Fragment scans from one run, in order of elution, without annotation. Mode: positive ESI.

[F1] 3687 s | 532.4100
[
55.0188;4,
57.0708;11,
69.0707;6,
71.0863;11,
73.0292;17,
77.0063;6,
83.0862;3,
85.1018;7,
89.0061;3,
97.1017;5,
105.0010;100,
106.0043;6,
106.9967;3,
115.0217;4,
143.0164;3
]

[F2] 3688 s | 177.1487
[
59.0500;100,
149.0235;14
]

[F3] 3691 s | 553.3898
[
59.0612;32,
60.0565;12,
60.0816;14,
69.0707;3,
72.0815;3,
81.0706;5,
86.0971;8,
95.0861;2,
109.1017;3,
133.1012;2,
263.1983;3,
277.2530;2,
299.1100;6,
313.1808;100,
314.1840;8,
553.3898;8
]

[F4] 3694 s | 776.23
[
73.0476;67,
91.0580;45,
104.1075;4,
149.0451;30,
167.0556;16,
184.0735;31,
223.0638;42,
225.0430;25,
268.9785;23,
281.0512;39,
285.0100;75,
286.0100;5,
299.0619;60,
300.0643;5,
341.0181;34,
344.9761;6,
355.0699;100,
356.0689;20,
359.0282;74,
360.0276;5,
429.0883;4,
449.1473;5
]

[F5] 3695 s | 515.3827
[
55.0188;1,
86.0970;1,
89.0063;1,
95.0861;1,
115.0217;1,
123.1173;1,
140.0683;15,
143.0165;1,
298.2505;2,
398.3033;2,
402.2980;1,
416.3143;18,
417.3174;2,
515.3825;100
]

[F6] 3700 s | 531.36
[
55.0188;2,
57.0708;11,
58.9959;3,
69.0707;6,
71.0863;11,
73.0292;16,
77.0063;6,
83.0862;2,
85.1019;7,
97.1018;5,
105.0010;100,
111.1173;3,
531.3549;3
]

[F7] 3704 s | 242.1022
[
95.0860;3,
113.0601;3,
200.1338;5,
210.0762;100,
211.0799;5,
225.0661;10
]

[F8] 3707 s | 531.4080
[
57.0708;10,
58.9959;2,
69.0707;6,
71.0863;11,
73.0292;18,
77.0063;5,
83.0862;3,
85.1019;7,
89.0062;2,
97.1018;5,
105.0010;100,
111.1173;3,
115.0217;3
]

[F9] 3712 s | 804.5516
[
67.0550;5,
81.0706;9,
86.0971;35,
95.0861;8,
109.1018;5,
146.9819;100,
184.0735;7,
229.0017;5,
263.2372;5,
465.2392;6,
599.5042;11,
621.4860;23,
622.4916;2
]

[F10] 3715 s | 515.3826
[
55.0188;4,
67.0550;1,
69.0706;1,
81.0705;1,
86.0970;1,
89.0063;3,
102.0917;1,
115.0216;5,
140.0684;4,
143.0164;4,
154.0840;11,
284.2349;1,
298.2508;1,
384.2871;2,
402.2983;17,
403.3012;2,
416.3139;4,
515.3823;100
]

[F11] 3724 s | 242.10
[
200.1337;6,
210.0762;100,
211.0794;7,
225.0661;10
]

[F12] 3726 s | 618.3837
[
59.0500;2,
81.0706;2,
86.0972;4,
95.0862;3,
109.1016;2,
123.1171;2,
133.1016;1,
199.1315;2,
240.9591;3,
409.1478;2,
430.3053;3,
449.3394;1,
449.3666;2,
476.3103;11,
477.3123;2,
478.2292;2,
501.3408;9,
502.3451;2,
547.3474;52,
548.3504;8,
577.3372;1,
618.3845;100
]

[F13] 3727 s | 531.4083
[
57.0707;12,
58.9958;2,
69.0706;5,
71.0863;12,
73.0292;18,
77.0063;6,
83.0862;3,
85.1018;7,
89.0063;2,
97.1017;5,
105.0009;100,
106.0043;2,
111.1172;3,
115.0216;3,
143.0162;2,
531.4127;3
]

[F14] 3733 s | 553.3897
[
59.0613;3,
72.0815;19,
86.0971;17,
95.0860;4,
109.1017;3,
123.0809;2,
123.1174;2,
125.8746;2,
199.1317;2,
299.1107;4,
313.1807;100,
314.1839;11,
348.3237;2,
350.3442;3,
393.3559;4,
449.1873;3,
553.3876;3
]

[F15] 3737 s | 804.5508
[
67.0550;4,
69.0706;4,
71.0738;3,
81.0706;9,
86.0971;39,
93.0704;3,
95.0860;8,
104.1073;2,
109.1016;3,
146.9819;100,
184.0734;8,
214.9857;2,
229.0016;8,
263.2372;6,
443.1329;2,
449.6914;3,
449.7198;2,
465.2387;3,
529.3976;8,
599.5032;12,
621.4869;25,
701.8857;2
]

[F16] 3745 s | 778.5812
[
60.9966;4,
62.0153;4,
86.0971;5,
117.0840;6,
163.9674;6,
184.0734;9,
186.7757;5,
273.1675;22,
345.1083;6,
441.9678;6,
449.3651;8,
526.9272;7,
647.3435;8,
717.6295;7,
778.5803;100
]

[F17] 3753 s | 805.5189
[
81.0705;3,
86.0971;7,
95.0861;2,
146.9819;23,
154.0840;8,
299.1099;11,
416.3147;9,
529.3981;100,
530.4015;17,
622.4886;3
]

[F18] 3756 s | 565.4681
[
59.0612;100,
60.0564;13,
60.0816;8,
102.9853;7,
120.9956;23,
507.4161;20,
508.4183;7,
545.3725;5
]

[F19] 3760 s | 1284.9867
[
529.3977;26,
530.4015;4,
778.5804;100,
779.5837;24
]

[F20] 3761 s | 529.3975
[
154.0839;19,
155.0873;1,
298.2506;2,
398.3031;2,
416.3140;26,
417.3173;4,
529.3976;100
]

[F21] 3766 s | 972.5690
[
69.0706;2,
86.0971;5,
109.1015;2,
123.1170;3,
132.1020;3,
210.0762;100,
211.0791;2,
225.0661;35,
242.1024;9,
259.2416;9,
277.2521;10,
348.3259;21,
349.3300;3,
366.3353;3,
376.3201;14,
394.3325;9,
529.3984;17,
530.4007;9
]

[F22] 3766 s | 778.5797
[
74.9474;3,
96.0626;4,
121.1029;4,
239.0343;4,
271.1520;7,
273.1678;34,
416.2204;4,
507.4161;100,
508.4189;34,
529.3984;30,
530.4019;8,
545.3724;7,
637.5330;5,
639.7562;5,
647.2955;5,
647.3492;5,
778.5804;56
]

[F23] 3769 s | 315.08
[
59.8987;7,
60.9731;11,
67.0919;7,
91.0548;100,
92.0582;49,
100.0354;7,
149.0238;10,
150.0269;13,
160.9006;8,
181.9121;10,
192.9734;8,
203.2080;7,
224.0872;9
]

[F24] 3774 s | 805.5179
[
86.0970;9,
146.9818;17,
154.0840;7,
299.1105;8,
416.3138;10,
529.3976;100,
530.4003;12,
621.4857;2
]

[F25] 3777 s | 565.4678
[
59.0612;100,
60.0565;15,
60.0816;8,
102.9853;17,
120.9957;31
]

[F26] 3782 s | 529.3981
[
154.0839;17,
298.2508;1,
398.3027;2,
416.3141;27,
417.3173;4,
529.3978;100
]

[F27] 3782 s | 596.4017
[
72.0816;100,
86.0971;38,
96.0369;2,
139.9151;3,
144.1018;3,
157.1334;4,
161.0922;5,
168.8406;3,
184.1696;4,
185.1285;10,
185.1649;5,
196.1700;6,
206.0088;3,
213.1600;6,
224.1651;19,
242.1752;15,
295.2384;13,
323.2326;20,
341.2429;21,
351.0292;2,
355.2588;3,
529.3991;20
]

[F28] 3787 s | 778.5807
[
59.0500;4,
105.0340;4,
173.0963;16,
271.1517;4,
273.1672;41,
293.8985;3,
302.8501;3,
330.7282;3,
356.9720;3,
496.3251;3,
616.5292;4,
647.3562;4,
778.5807;100
]

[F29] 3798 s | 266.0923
[
225.0659;4,
248.0818;2,
249.0659;100,
250.0695;11,
266.0925;42
]

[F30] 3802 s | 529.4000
[
154.0839;19,
298.2509;2,
398.3029;2,
416.3142;27,
417.3175;5,
529.3979;100
]

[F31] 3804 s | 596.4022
[
72.0815;100,
74.0971;6,
86.0971;43,
95.0861;3,
104.1074;4,
157.1337;5,
161.0923;9,
185.1284;11,
185.1651;11,
196.1694;4,
224.1646;16,
242.1752;16,
295.2380;13,
323.2328;26,
324.2365;3,
326.3008;3,
341.2438;26,
449.0664;3,
449.1016;4,
454.3289;5,
529.3979;6,
574.9855;3
]

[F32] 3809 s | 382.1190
[
95.0497;3,
105.0339;100,
106.0372;4,
106.0655;2,
134.0602;41,
249.0659;88,
250.0695;8,
338.1284;5,
364.1078;11,
382.1186;30
]

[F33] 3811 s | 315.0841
[
64.8974;4,
71.0699;4,
76.0200;6,
91.0548;100,
92.0582;56,
101.1151;4,
109.1015;4,
149.0234;31,
150.0268;38,
151.0279;5,
165.1402;5,
189.9308;5,
255.2318;5,
289.1781;5
]

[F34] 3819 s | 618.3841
[
59.0752;4,
74.0959;4,
78.0852;6,
100.8538;4,
103.9651;5,
115.0638;5,
119.9865;5,
120.0179;5,
141.0073;5,
159.9839;6,
196.0403;5,
250.1611;5,
255.0677;5,
270.7918;6,
347.7873;6,
397.4569;6,
445.9550;7,
514.6282;7,
547.3467;53,
599.6597;6,
618.3840;100
]

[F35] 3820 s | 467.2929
[
81.0705;3,
86.0969;3,
95.0859;2,
109.1016;3,
134.8210;2,
136.1190;2,
154.1094;3,
158.0782;2,
175.0993;2,
180.0782;2,
210.0761;100,
211.0796;40,
225.0658;52,
226.0694;18,
274.7330;2,
314.3867;2,
425.0196;2,
447.9069;3,
448.2242;3
]

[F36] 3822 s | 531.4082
[
55.0187;2,
57.0707;13,
58.9958;2,
69.0707;4,
71.0863;12,
73.0291;16,
77.0063;6,
83.0862;2,
85.1018;9,
97.1017;5,
105.0009;100,
111.1173;2,
154.0840;3,
417.3181;5,
531.4058;8
]

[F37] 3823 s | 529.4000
[
154.0839;20,
298.2516;1,
398.3034;2,
416.3142;27,
417.3174;4,
529.3978;100
]

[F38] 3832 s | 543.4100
[
69.0707;1,
95.0860;1,
124.1116;1,
154.0840;22,
195.1599;1,
219.7955;1,
240.1327;1,
246.1994;1,
293.8098;1,
298.2509;1,
412.3188;3,
430.2995;1,
430.3299;29,
431.3333;4,
445.6662;1,
505.0222;1,
543.4137;100
]

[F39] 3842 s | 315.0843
[
75.9141;4,
91.0548;100,
92.0581;38,
129.1577;5,
149.0235;26,
150.0271;21,
270.7012;5,
275.1251;5
]

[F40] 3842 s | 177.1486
[
59.0500;100,
60.0533;3,
149.0234;23,
150.0268;2
]

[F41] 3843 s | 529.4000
[
154.0839;18,
155.0874;1,
298.2506;2,
398.3031;2,
416.3140;27,
417.3172;4,
529.3976;100
]

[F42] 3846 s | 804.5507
[
67.0551;8,
79.0550;2,
81.0706;3,
86.0971;37,
95.0862;7,
109.1018;4,
146.9819;100,
184.0739;11,
229.0020;3,
276.1414;2,
301.1416;4,
304.1727;2,
382.3869;2,
413.2675;9,
433.3035;2,
465.2396;4,
477.3307;2,
529.3981;26,
599.5052;10,
600.5073;3,
621.4846;19,
647.3001;2
]

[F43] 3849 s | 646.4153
[
122.1370;3,
140.0681;5,
150.8812;4,
162.8008;3,
189.1294;4,
235.8593;4,
251.1116;4,
269.1889;4,
375.8265;5,
478.2288;4,
529.3724;8,
575.3776;41,
646.4152;100
]

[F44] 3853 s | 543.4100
[
50.0064;2,
54.9010;2,
111.1097;2,
154.0838;22,
175.2107;2,
230.7608;2,
274.0381;2,
274.0543;2,
298.2492;3,
371.8782;2,
384.9099;2,
430.2982;4,
430.3293;29,
543.4138;100
]

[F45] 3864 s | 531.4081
[
55.0187;2,
57.0707;13,
58.9958;3,
69.0706;6,
71.0863;10,
73.0291;19,
77.0063;5,
83.0862;3,
85.1018;6,
97.1017;5,
105.0009;100,
154.0840;2,
417.3177;4,
531.4059;6
]

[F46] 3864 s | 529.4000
[
56.0178;1,
75.9373;1,
102.0918;1,
110.8621;1,
154.0065;1,
154.0840;18,
166.0920;1,
298.2503;1,
398.3035;2,
416.3145;25,
417.3178;3,
472.3924;1,
529.3980;100
]

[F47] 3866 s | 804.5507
[
67.0550;7,
81.0706;10,
86.0971;37,
93.0705;2,
95.0862;9,
123.1170;2,
146.9819;100,
184.0738;14,
185.0771;3,
263.2371;2,
465.2392;7,
529.4005;14,
599.5047;10,
621.4864;20,
622.4900;3
]

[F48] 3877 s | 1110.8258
[
97.1016;3,
102.9853;40,
111.1173;4,
120.9957;100,
193.0167;12,
211.0273;4,
299.0622;3,
359.0278;4
]

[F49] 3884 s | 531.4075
[
55.0188;2,
57.0707;11,
58.9959;2,
69.0707;5,
71.0863;10,
73.0292;17,
77.0063;5,
83.0863;3,
85.1018;7,
97.1017;5,
105.0010;100,
111.1172;2,
531.4065;3
]

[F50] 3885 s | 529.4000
[
59.9092;1,
83.0752;1,
98.0870;1,
152.0710;2,
154.0842;15,
181.1357;1,
240.9555;1,
269.9491;1,
279.7113;1,
334.4144;1,
341.4166;1,
352.2015;1,
387.2685;1,
398.3047;2,
416.3143;24,
417.3181;3,
439.4276;1,
449.2208;1,
529.3980;100
]

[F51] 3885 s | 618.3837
[
114.1188;4,
293.9369;5,
430.3063;6,
472.9526;5,
476.3115;7,
501.3414;6,
502.3029;5,
547.3482;47,
548.3514;6,
590.5466;5,
618.3843;100
]

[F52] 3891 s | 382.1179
[
95.0497;3,
105.0339;100,
106.0372;4,
106.0655;3,
134.0601;39,
249.0659;92,
250.0692;9,
338.1275;5,
364.1077;13,
382.1183;31
]

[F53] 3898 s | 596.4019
[
60.9480;8,
72.0815;100,
86.0971;50,
116.0185;7,
153.0981;7,
161.0923;14,
184.1704;11,
185.1285;14,
213.1600;9,
215.1390;7,
224.1650;13,
242.1758;17,
267.0386;8,
274.0786;7,
279.9485;8,
289.0857;8,
295.2390;30,
315.1034;8,
323.2319;29,
341.2425;17,
432.7941;9,
473.2325;8
]

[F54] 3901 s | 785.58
[
86.0971;8,
125.0001;3,
184.0736;100,
185.0770;27,
186.0778;13
]

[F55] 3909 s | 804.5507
[
67.0550;7,
71.0737;2,
81.0706;8,
86.0971;37,
95.0861;7,
109.1017;4,
146.9819;100,
184.0735;33,
185.0770;4,
263.2369;3,
465.2385;7,
599.5034;11,
621.4855;20,
622.4892;4
]

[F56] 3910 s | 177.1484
[
59.0500;100,
60.0534;3,
149.0236;26
]

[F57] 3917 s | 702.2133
[
73.0476;82,
91.0580;53,
149.0451;30,
167.0554;21,
184.0733;27,
223.0638;61,
225.0429;17,
227.0218;6,
268.9787;27,
281.0509;23,
285.0099;100,
286.0110;6,
299.0616;64,
300.0617;5,
341.0179;31,
342.0171;5,
355.0696;100,
356.0696;20,
359.0281;85,
360.0283;8,
526.1334;5,
647.3617;6
]

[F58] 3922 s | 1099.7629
[
76.0854;3,
135.0978;3,
152.9867;4,
184.0734;8,
199.1316;3,
207.0081;3,
209.1570;3,
273.9602;3,
295.8198;3,
313.1808;100,
323.1819;4,
334.2530;4,
426.4221;4,
448.3239;3,
490.0890;4,
553.3906;31,
569.3652;16,
610.8679;4,
693.3824;4
]

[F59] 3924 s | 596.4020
[
65.0499;6,
72.0816;100,
76.0432;8,
76.0456;9,
77.9588;6,
86.0971;41,
86.9921;6,
133.1112;9,
161.0928;8,
177.8764;7,
182.0298;7,
197.0580;7,
211.0114;8,
224.1646;16,
242.1760;9,
267.9264;10,
284.1100;8,
287.0071;8,
323.2326;32,
329.3807;7,
341.2433;9,
424.6617;9
]

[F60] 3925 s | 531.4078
[
57.0707;11,
58.9958;2,
69.0706;5,
71.0863;12,
73.0291;19,
77.0062;6,
83.0862;3,
85.1018;7,
97.1017;5,
105.0009;100,
111.1172;2
]

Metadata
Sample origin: Aspergillus terreus
MS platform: Q Exactive
Study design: Fungal artificial chromosome mass spectrometry (FAC-MS) study in which Aspergillus species extracts are used to detect metabolites from heterologously expressed biosynthetic gene clusters. Runs cover A. aculeatus, A. terreus and A. wentii, four each.
Dataset: FAC-MS A terreus
Keywords: FAC-MS
Repository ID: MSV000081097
